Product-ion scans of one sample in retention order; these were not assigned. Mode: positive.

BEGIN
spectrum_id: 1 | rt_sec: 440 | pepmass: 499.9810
499.9799 : 100
496.8279 : 29
144.0754 : 22
133.0860 : 19
431.2758 : 14
497.3642 : 14
498.3433 : 14
89.0610 : 13
498.3006 : 11
287.1538 : 10
END

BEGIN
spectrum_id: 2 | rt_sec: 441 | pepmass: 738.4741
738.4719 : 100
736.4981 : 11
736.0017 : 11
735.5186 : 6
133.0818 : 3
688.8083 : 3
485.3841 : 3
188.0988 : 2
225.2568 : 2
177.1171 : 2
END

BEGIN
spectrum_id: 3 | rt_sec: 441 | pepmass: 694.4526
694.4468 : 100
177.1105 : 9
691.9639 : 8
692.4940 : 7
691.5094 : 6
133.0860 : 5
692.4393 : 5
89.0614 : 4
102.0696 : 4
243.1528 : 4
END

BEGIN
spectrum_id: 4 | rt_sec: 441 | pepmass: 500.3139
500.3096 : 100
322.2422 : 21
295.1429 : 17
166.0900 : 16
221.1484 : 16
325.2156 : 15
300.2270 : 15
398.1790 : 15
497.3293 : 15
498.6540 : 14
END

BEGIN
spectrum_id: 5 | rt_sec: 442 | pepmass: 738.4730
738.4767 : 100
735.9988 : 9
736.5068 : 9
133.0831 : 5
85.0996 : 4
89.0615 : 3
728.4824 : 3
735.4351 : 3
695.0987 : 3
117.0880 : 2
END

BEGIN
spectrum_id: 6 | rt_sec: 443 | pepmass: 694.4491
694.4463 : 100
691.9628 : 6
177.1120 : 6
692.4662 : 4
133.0867 : 4
89.0586 : 2
87.0445 : 2
377.2233 : 2
690.9289 : 2
691.4492 : 2
END

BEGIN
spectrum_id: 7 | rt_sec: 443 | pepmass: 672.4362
672.4343 : 100
669.9546 : 7
670.4492 : 7
89.0599 : 6
177.1115 : 4
133.0876 : 4
669.4299 : 2
221.1420 : 2
670.9338 : 2
186.1208 : 1
END

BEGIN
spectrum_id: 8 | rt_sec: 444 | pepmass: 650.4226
650.4211 : 100
89.0585 : 8
243.1539 : 6
648.4415 : 5
647.9476 : 5
186.1207 : 3
177.1121 : 3
166.0888 : 3
97.1034 : 2
647.4052 : 2
END

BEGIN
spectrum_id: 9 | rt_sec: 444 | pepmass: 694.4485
694.4484 : 100
691.9729 : 10
177.1131 : 6
89.0612 : 5
692.4659 : 4
215.1417 : 3
221.1383 : 2
133.0843 : 2
344.2458 : 2
691.4391 : 2
END

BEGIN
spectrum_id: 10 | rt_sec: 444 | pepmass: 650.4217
650.4218 : 100
648.4365 : 6
647.9432 : 6
221.1403 : 4
133.0840 : 3
177.1138 : 3
199.1252 : 2
117.0896 : 2
89.0599 : 2
647.4632 : 1
END

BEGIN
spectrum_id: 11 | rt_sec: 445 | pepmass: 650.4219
650.4221 : 100
648.4551 : 6
177.1143 : 5
184.0733 : 3
133.0853 : 3
647.9443 : 3
117.0921 : 3
647.4172 : 3
273.1870 : 2
457.3107 : 2
END

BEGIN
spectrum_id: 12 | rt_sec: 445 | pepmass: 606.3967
606.3971 : 100
177.1114 : 8
604.4121 : 6
131.0692 : 4
133.0869 : 4
85.0980 : 3
89.0598 : 3
603.4371 : 3
603.9153 : 3
410.2976 : 3
END

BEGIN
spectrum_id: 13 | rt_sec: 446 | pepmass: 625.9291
623.0312 : 100
622.0291 : 42
624.0350 : 13
625.9239 : 10
287.9435 : 9
393.9682 : 8
246.9216 : 8
89.0596 : 7
133.0872 : 6
204.9746 : 5
END

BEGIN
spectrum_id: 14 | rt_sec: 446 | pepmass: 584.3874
584.3806 : 100
177.1095 : 5
133.0849 : 4
221.1371 : 4
472.7890 : 3
243.1503 : 3
582.3989 : 3
102.0648 : 2
240.9410 : 2
89.0563 : 2
END

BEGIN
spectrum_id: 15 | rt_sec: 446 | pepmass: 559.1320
559.1312 : 100
133.0848 : 23
97.1001 : 14
299.0734 : 12
298.1696 : 9
304.0257 : 9
549.2699 : 9
269.2843 : 8
552.7939 : 8
515.3312 : 8
END

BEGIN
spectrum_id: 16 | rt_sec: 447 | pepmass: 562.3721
562.3710 : 100
559.1346 : 15
560.1291 : 10
89.0614 : 7
133.0849 : 6
177.1134 : 6
441.3137 : 4
559.4312 : 4
199.1250 : 3
221.1372 : 3
END

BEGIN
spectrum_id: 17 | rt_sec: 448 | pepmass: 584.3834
584.3827 : 100
177.1112 : 4
581.8992 : 4
199.1253 : 2
133.0850 : 2
254.1429 : 2
574.3969 : 2
232.1301 : 2
573.8883 : 2
265.1690 : 2
END

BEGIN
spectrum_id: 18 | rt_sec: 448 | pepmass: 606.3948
606.3961 : 100
603.9180 : 3
89.0604 : 2
483.2731 : 2
177.1112 : 2
604.4244 : 2
232.1293 : 2
562.3793 : 2
603.3691 : 2
595.3935 : 1
END

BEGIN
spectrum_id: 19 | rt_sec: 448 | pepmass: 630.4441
628.4075 : 100
628.9110 : 59
215.1444 : 9
186.1260 : 8
273.1855 : 7
621.4125 : 6
244.1640 : 5
89.0610 : 5
360.2519 : 4
563.3741 : 4
END

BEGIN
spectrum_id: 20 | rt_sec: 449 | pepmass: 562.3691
562.3702 : 100
133.0871 : 5
177.1129 : 4
559.8922 : 4
560.1340 : 3
221.1377 : 3
551.8699 : 3
89.0605 : 2
560.3952 : 2
551.3768 : 2
END

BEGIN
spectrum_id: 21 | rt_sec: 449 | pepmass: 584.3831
584.3815 : 100
221.1415 : 4
89.0618 : 3
573.3918 : 3
581.3659 : 3
243.1547 : 2
199.1244 : 2
254.1532 : 2
518.3337 : 2
581.8934 : 2
END

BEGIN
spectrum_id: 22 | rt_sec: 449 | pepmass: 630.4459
628.4097 : 100
628.9117 : 71
215.1428 : 19
186.1237 : 18
175.1338 : 13
157.1016 : 12
447.2924 : 11
627.3955 : 11
117.0903 : 8
621.4186 : 7
END

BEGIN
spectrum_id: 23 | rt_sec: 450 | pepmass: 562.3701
562.3685 : 100
133.0876 : 4
560.3938 : 3
559.8889 : 3
243.1505 : 3
551.3929 : 3
102.0679 : 2
221.1411 : 2
560.1276 : 2
525.3057 : 2
END

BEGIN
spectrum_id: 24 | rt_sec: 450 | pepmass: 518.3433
518.3426 : 100
133.0879 : 5
155.0980 : 5
177.1120 : 5
515.4010 : 4
188.1040 : 4
516.3333 : 3
175.0942 : 3
516.3716 : 3
515.3242 : 3
END

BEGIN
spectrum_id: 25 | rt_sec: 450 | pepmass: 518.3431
518.3436 : 100
133.0849 : 6
89.0603 : 4
507.3506 : 4
507.8528 : 4
177.1087 : 3
155.0980 : 3
221.1381 : 2
516.3716 : 2
515.8631 : 2
END

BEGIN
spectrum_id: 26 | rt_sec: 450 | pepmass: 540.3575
540.3549 : 100
537.8803 : 5
133.0856 : 4
177.1126 : 3
199.1262 : 2
417.2455 : 2
529.8654 : 2
89.0617 : 2
538.3853 : 2
222.1385 : 2
END

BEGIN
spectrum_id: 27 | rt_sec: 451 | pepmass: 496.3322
496.3294 : 100
133.0866 : 18
89.0606 : 6
113.1339 : 6
155.1009 : 6
322.2418 : 5
177.1157 : 5
465.3360 : 5
276.1404 : 4
89.0449 : 3
END

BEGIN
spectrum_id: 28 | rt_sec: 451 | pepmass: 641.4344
641.4346 : 100
117.0894 : 8
141.1732 : 5
606.4020 : 4
153.0981 : 4
447.3000 : 4
639.4404 : 4
186.1267 : 3
590.6288 : 3
391.2948 : 3
END

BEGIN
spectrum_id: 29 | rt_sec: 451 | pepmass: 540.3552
540.3572 : 100
529.3794 : 4
155.0993 : 3
537.3565 : 3
537.8897 : 3
373.7099 : 3
525.2814 : 3
85.0983 : 2
166.0920 : 2
210.1063 : 2
END

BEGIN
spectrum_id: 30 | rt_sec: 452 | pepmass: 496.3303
496.3291 : 100
133.0863 : 5
493.3253 : 2
89.0606 : 2
177.1122 : 2
485.8476 : 2
373.2161 : 2
166.0904 : 2
155.1009 : 2
85.0984 : 2
END
